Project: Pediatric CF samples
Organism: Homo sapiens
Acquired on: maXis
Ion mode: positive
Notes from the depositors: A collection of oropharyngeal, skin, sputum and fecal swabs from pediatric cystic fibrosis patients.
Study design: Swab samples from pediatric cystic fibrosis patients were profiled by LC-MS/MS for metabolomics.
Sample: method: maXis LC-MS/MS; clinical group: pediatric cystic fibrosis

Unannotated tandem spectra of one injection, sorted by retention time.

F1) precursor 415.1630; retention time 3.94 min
245.068:999 263.080:708 227.058:498 209.050:114 264.084:94 246.073:83 189.044:60 281.091:48 207.053:48 153.020:48

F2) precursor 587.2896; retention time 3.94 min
399.185:999 400.188:296 381.173:153 401.184:149 247.101:102 229.089:43 382.178:43

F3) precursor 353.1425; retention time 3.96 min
107.049:999 291.091:567 177.006:350 158.997:329 268.095:319 351.176:319 351.206:224 225.045:221 309.098:198 185.047:174 169.058:143 207.032:127 134.999:97 133.066:96 153.008:87 176.044:78 263.081:72 108.052:70

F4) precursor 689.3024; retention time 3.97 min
501.203:999 689.304:281 502.214:270 517.176:241 498.200:233 519.211:129 498.701:105 259.088:104 268.094:100 503.202:95 521.208:77 107.048:75 355.117:72 411.165:72 413.165:58 377.153:57 357.152:56 367.215:53

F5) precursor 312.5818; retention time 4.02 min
149.060:999 105.033:410 181.049:171 197.015:93 215.021:81 178.999:67 247.087:63 125.058:53 215.177:49 95.089:48 231.108:47

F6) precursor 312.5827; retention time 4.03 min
149.060:999 215.022:646 181.048:409 105.033:373 107.050:175 285.062:143 249.040:95 197.010:88 133.066:80 179.008:59 233.027:58 286.030:55 237.028:53 191.110:53 267.054:53 160.992:52 129.045:44 199.144:41

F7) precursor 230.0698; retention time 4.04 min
105.034:999 149.059:751 215.022:579 197.011:134 150.063:126 160.990:102 179.001:88 106.037:84 181.036:46 202.015:43 163.026:41

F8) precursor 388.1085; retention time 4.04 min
181.049:999 282.082:623 267.054:430 285.064:236 215.022:225 185.080:188 105.032:181 233.076:150 249.049:132 149.061:121 216.027:110 170.059:105 343.070:90 299.080:85 385.072:84 167.069:78 371.079:74 154.062:72

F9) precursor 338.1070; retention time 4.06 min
215.023:999 197.012:609 105.033:546 160.991:311 179.000:299 285.061:277 163.028:210 216.031:184 233.028:159 181.035:159 149.060:155 145.015:138 198.012:137 225.058:121 201.004:117 267.054:116 180.003:77 106.042:76

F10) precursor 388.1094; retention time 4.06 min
282.084:999 105.033:906 285.066:674 267.052:660 215.022:487 149.061:465 181.048:339 371.080:250 249.045:246 197.013:225 233.076:203 145.015:141 296.069:140 176.076:128 286.064:100 272.112:97 199.036:93 300.066:93

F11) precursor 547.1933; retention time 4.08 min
337.104:999 338.107:206 233.079:110

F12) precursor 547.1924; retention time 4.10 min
337.103:999 338.107:174 233.078:153

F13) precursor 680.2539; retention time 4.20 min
365.134:999 337.103:605 366.138:254 338.104:141 367.148:41

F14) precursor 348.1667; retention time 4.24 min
209.070:999 227.078:160 191.059:146 173.049:126 250.097:124 199.043:79 155.039:66 95.088:65 232.091:64 215.023:51 105.069:48 235.031:48 332.218:44 186.135:42 179.033:42 177.044:41 181.063:41 163.025:40

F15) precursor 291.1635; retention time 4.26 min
193.092:999 209.069:201 194.093:190 175.080:184 273.155:138 231.104:105 195.092:98 176.082:56 255.141:56 157.072:53 237.133:44 191.062:41 139.059:40 274.154:40

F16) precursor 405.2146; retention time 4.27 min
209.068:999 191.059:428 227.078:211 155.037:154 173.049:97 307.140:82 210.073:81 107.088:68 211.065:61 217.085:61 149.059:56 387.179:56 216.076:51 123.044:48 333.046:48 164.946:48 245.076:46 193.875:45

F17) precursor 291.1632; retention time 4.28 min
193.092:999 175.080:213 194.092:176 195.089:169 209.070:129 191.061:110 231.104:97 273.150:75 157.071:66 173.046:50 233.107:48 158.075:43 123.042:42 210.074:42 158.104:40

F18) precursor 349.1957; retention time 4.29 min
209.069:999 349.197:490 191.058:341 199.042:234 105.033:174 173.049:133 332.221:128 210.076:115 227.076:115 155.039:112 157.106:110 192.062:108 207.066:108 123.043:104 149.061:102 212.947:95 140.047:85 197.011:85

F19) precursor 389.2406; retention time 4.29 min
193.090:999 209.068:693 293.172:446 273.160:416 149.058:384 250.089:352 157.058:319 225.041:309 150.028:293 262.156:285 341.136:285 289.155:282 249.071:276 163.026:263 217.105:263 185.128:260 229.103:260 173.130:258

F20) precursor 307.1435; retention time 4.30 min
209.068:999 191.058:424 173.045:167 155.036:89 128.984:72 167.070:54 123.080:52 105.032:51 201.088:51 101.941:49 204.155:49 179.074:47 213.041:47 240.054:45 183.027:44 210.071:44 201.038:44 149.017:42

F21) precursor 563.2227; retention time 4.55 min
337.104:999 249.108:254 338.105:225 335.189:147 365.136:99 359.154:86 250.110:86 321.119:69 243.055:65 350.069:61 233.066:58 93.070:55 375.198:55 269.122:54 371.087:53 199.145:52 529.349:51 251.162:51

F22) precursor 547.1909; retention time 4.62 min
337.105:999 233.075:120 338.104:117

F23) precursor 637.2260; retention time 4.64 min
337.104:999 365.137:230 637.227:180 323.145:165 271.088:119 353.120:115 325.203:111 323.176:109 635.204:99 397.897:94 463.164:94 181.050:92 635.399:90 239.089:89 339.104:88 201.053:87 495.727:86 469.187:84

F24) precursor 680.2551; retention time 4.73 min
365.134:999 337.102:452 366.139:208 338.105:97 367.142:45

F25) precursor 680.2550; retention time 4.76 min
365.135:999 337.103:553 366.136:182 338.103:76

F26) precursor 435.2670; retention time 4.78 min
435.271:999 433.233:298 418.266:129 393.040:106 288.319:97 133.096:90 107.087:89 241.087:88 129.092:87 295.027:87 348.042:87 298.905:86 163.044:84 269.029:83 335.180:82 183.045:81 171.066:80 273.111:77

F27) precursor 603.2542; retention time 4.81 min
365.134:999 366.138:265 261.110:192 262.113:48

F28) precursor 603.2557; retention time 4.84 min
365.134:999 366.138:195 261.109:160 367.140:49 262.113:45

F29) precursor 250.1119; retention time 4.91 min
199.046:999 239.075:696 105.030:233 241.074:231 163.075:205 245.070:193 193.091:155 151.034:150 221.066:148 101.024:141 240.072:140 106.040:139 181.034:137 151.070:122 213.039:111 237.058:106 133.035:103 143.013:102

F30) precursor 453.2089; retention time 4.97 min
453.209:999 369.195:127 451.261:100 213.049:80 451.220:73 370.214:72 227.059:69 353.207:65 451.377:62 97.103:61 336.843:58 229.076:55 323.118:53 329.986:53 187.151:52 267.053:52 306.133:51 203.057:50

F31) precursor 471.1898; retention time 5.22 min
245.066:999 471.191:680 263.079:671 261.110:521 301.092:467 227.059:384 283.085:220 319.107:189 209.044:177 233.076:144 281.091:128 215.016:118 237.088:101 259.062:90 191.176:78 223.063:70 239.149:67 303.085:67

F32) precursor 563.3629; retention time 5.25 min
563.371:999 337.108:441 561.345:158 233.075:133 338.112:128 379.164:118 321.044:109 123.083:99 264.130:88 353.224:86 250.113:86 561.307:85 369.097:77 333.057:75 468.284:75 519.329:74 364.175:70 157.037:69

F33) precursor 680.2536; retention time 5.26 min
365.135:999 337.103:597 366.138:259 338.106:98

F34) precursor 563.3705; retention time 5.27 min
563.371:999 337.102:505 338.107:258 251.122:192 561.217:122 561.342:113 304.112:93 522.145:93 349.169:90 271.964:86 262.122:84 234.099:82 556.929:82 561.029:82 169.023:81 231.073:80 263.081:79 292.198:79

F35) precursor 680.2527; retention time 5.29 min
365.133:999 337.104:492 366.137:187 338.106:86

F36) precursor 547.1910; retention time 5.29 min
337.102:999 233.074:135 338.104:125

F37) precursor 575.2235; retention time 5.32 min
337.102:999 261.110:480 365.135:339 338.107:165 366.136:128 263.159:68 262.109:55

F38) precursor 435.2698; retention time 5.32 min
435.270:999 211.070:119 261.105:97 433.253:95 125.097:79 247.085:79 299.164:77 145.100:76 329.176:72 158.010:71 134.106:69 325.037:68 210.114:66 229.093:66 357.128:66 350.126:66 253.009:64 373.049:64

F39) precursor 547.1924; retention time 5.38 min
337.103:999 338.105:210 233.082:132 234.083:48

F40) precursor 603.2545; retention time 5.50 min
365.133:999 261.114:335 337.100:330 366.141:284 209.132:121 366.248:103 149.059:95 227.121:93 369.716:81 291.157:79 600.321:79 553.315:76 177.057:74 374.151:73 363.246:71 193.120:70 228.129:70 149.092:68

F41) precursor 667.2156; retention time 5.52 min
353.098:999 337.101:502 354.104:122 338.105:95 609.249:41

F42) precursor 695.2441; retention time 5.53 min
353.098:999 365.137:812 366.137:290 354.102:213 337.101:153 338.114:116 381.211:75 331.150:63 693.447:60 380.185:58 244.103:54 367.207:54 379.152:50 397.156:49 505.157:49 337.241:48 325.182:46 399.159:46

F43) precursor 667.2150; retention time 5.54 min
353.099:999 337.104:775 354.101:167 338.106:119 365.137:78 355.101:75 227.139:71 355.279:56 335.192:49 351.176:47 339.120:43

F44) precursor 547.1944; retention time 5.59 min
337.103:999 338.107:174 233.078:163

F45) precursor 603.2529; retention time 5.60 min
365.132:999 337.107:340 366.137:283 261.112:117 262.109:114 338.109:101 349.192:92 369.189:87 601.349:87 293.168:79 131.087:78 149.057:75 291.186:74 367.155:71 481.228:68 305.076:67 243.104:64 220.065:60

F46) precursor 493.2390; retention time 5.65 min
493.240:999 164.919:88 249.112:88 341.139:85 113.091:76 491.299:76 142.944:69 337.099:69 355.099:67 179.067:64 193.123:59 191.110:58 251.107:58 261.115:58 232.014:57 400.830:56 295.242:56 237.075:53

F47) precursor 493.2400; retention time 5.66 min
493.237:999 261.107:134 491.268:131 491.294:121 335.183:119 286.128:111 177.131:102 147.078:96 176.917:95 309.168:95 139.080:94 376.203:93 265.080:90 334.957:90 365.219:87 373.073:86 233.079:84 377.275:80

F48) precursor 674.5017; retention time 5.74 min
365.133:999 337.105:574 163.074:492 164.080:265 149.058:118 625.827:112 295.153:104 219.130:101 333.201:100 105.033:89 144.936:89 187.157:85 139.110:83 327.148:83 371.224:78 133.094:77 339.215:77 491.123:76

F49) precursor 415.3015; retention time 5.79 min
415.302:999 354.203:179 215.023:128 413.288:110 237.090:104 389.223:103 144.984:100 169.091:93 305.144:88 261.195:86 350.111:84 245.066:82 337.181:80 97.025:77 378.168:77 365.363:77 131.086:74 336.194:72

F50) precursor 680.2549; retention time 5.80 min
365.135:999 337.103:484 366.141:159 338.103:53

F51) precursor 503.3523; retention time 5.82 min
503.352:999 501.316:182 180.088:146 261.102:146 231.074:131 233.079:122 164.081:122 401.116:104 322.158:103 249.938:101 362.046:100 500.276:99 215.108:94 145.102:88 162.970:85 501.351:85 135.112:83 97.064:82

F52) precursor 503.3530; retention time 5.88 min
503.352:999 501.334:98 247.082:66 151.110:52 261.113:52 368.162:52 123.120:51 371.082:50 267.088:49 293.184:48 235.087:48 265.104:47 391.113:47 298.160:46 483.298:43 427.223:42 288.152:41 158.007:41

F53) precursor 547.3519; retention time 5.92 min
337.103:999 338.107:247 233.075:89 545.350:78 387.234:68 189.109:60 125.099:53

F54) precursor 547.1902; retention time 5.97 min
337.104:999 338.103:261 233.079:149 545.335:124 307.223:91 234.078:75 249.185:68 165.092:47 339.107:47

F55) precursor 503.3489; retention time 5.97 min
503.354:999 163.110:180 501.334:153 313.210:150 261.105:144 243.102:118 159.052:117 265.185:110 147.080:109 147.122:104 269.084:102 364.089:100 215.020:98 267.098:98 431.098:98 348.234:96 258.143:94 457.160:94

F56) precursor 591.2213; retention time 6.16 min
337.105:999 589.375:261 589.404:255 365.133:241 137.058:229 279.151:224 277.178:172 366.141:149 303.070:128 191.110:123 346.149:119 411.336:119 559.263:116 157.063:112 205.047:109 295.115:106 138.062:100 266.178:100

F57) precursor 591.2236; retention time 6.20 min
337.105:999 151.079:231 137.061:172 261.110:167 279.159:166 589.398:157 365.128:142 338.103:133 277.174:125 275.162:123 318.308:122 205.049:111 201.047:109 531.288:105 264.105:103 392.342:91 371.123:89 160.055:86

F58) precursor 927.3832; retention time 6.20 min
923.009:999 927.379:734 924.015:548 551.956:133 389.151:126 613.279:119 923.293:118 437.201:109 710.444:104 924.103:103 356.990:99 421.299:99 725.225:93 573.246:89 574.260:89 603.365:89 676.934:88 613.064:87

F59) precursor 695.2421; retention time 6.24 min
381.130:999 337.099:263 382.139:188 284.869:100 365.136:77 656.302:66 177.053:59 383.238:58 383.193:50 692.398:50 335.226:49 229.068:46 691.376:46 338.111:44 245.127:44 133.101:42 630.420:42 249.079:41

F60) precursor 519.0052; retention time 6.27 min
337.271:999 517.324:203 137.135:108 293.222:100 397.216:99 337.151:94 329.209:89 262.112:81 395.479:79 421.261:79 279.236:77 338.102:76 413.338:76 191.112:75 420.140:72 450.221:72 504.102:72 480.156:71

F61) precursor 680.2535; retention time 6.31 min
365.135:999 337.104:546 366.139:243 338.107:87

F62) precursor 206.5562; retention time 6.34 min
105.033:999 197.011:644 178.999:277 160.990:265 202.014:146 184.005:116 165.996:84 199.045:72 180.006:56 106.039:51 182.997:45 198.012:44 199.096:44

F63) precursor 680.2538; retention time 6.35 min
365.136:999 337.104:496 366.138:206 338.108:97

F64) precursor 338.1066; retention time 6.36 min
338.106:999 149.060:849 215.025:749 105.036:695 201.008:361 106.034:284 219.015:282 248.085:225 249.197:223 151.976:209 79.049:206 239.141:206 197.013:182 253.032:179 151.064:177 241.042:177 178.997:171 216.032:159

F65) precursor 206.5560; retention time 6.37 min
105.032:999 197.011:634 178.999:619 160.992:405 202.016:121 184.005:95 201.992:86 198.018:64 148.986:45 105.062:42 106.035:42 161.090:42 145.096:41 171.029:41 174.016:41 122.097:40 199.019:40

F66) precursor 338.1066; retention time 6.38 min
149.061:999 105.034:954 106.038:740 219.016:728 338.104:523 200.998:439 215.025:418 81.070:371 105.071:346 160.990:286 153.069:269 179.192:254 147.982:242 178.998:227 147.050:224 164.990:217 191.009:217 107.041:204

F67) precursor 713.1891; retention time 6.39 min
399.074:999 417.085:691 400.077:195 418.087:151 389.089:94 371.077:68 337.103:61 420.064:48

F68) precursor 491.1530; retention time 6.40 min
334.095:999 149.060:161 475.105:105 105.034:90 335.098:89 371.079:51

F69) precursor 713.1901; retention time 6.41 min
399.074:999 417.085:705 400.080:189 418.089:125 337.104:119 389.092:70 371.080:61 401.080:60 149.060:60

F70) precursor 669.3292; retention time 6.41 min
373.225:999 353.079:692 391.235:513 337.104:229 355.213:207 669.336:207 374.229:170 354.086:132 355.080:114 149.058:97 371.205:84 338.110:83 667.319:59 351.221:47 352.130:47 392.234:46 356.107:43 307.153:41

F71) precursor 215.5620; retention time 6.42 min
105.034:999 197.011:719 179.003:482 160.992:306 202.011:244 184.005:126 106.038:64 161.991:49 147.983:47 180.010:43 149.069:40

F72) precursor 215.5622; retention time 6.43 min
105.033:999 197.012:755 179.001:698 160.992:341 202.013:325 184.006:126 198.008:107 180.006:96 96.057:69 77.028:56 209.084:55 153.020:54 161.998:54 137.101:52 117.003:50 175.088:49 124.082:49 203.016:47

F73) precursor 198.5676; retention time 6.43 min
105.034:999 101.026:247 163.024:229 173.019:205 106.038:194 105.070:169 183.031:167 108.051:111 145.010:100 138.048:94 164.122:89 181.034:89 197.063:87 193.046:80 137.047:76 182.032:73 197.009:69 102.013:65

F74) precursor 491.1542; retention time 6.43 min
334.095:999 149.060:251 475.106:105 335.097:92 105.034:83 371.084:58 389.087:53 476.107:49
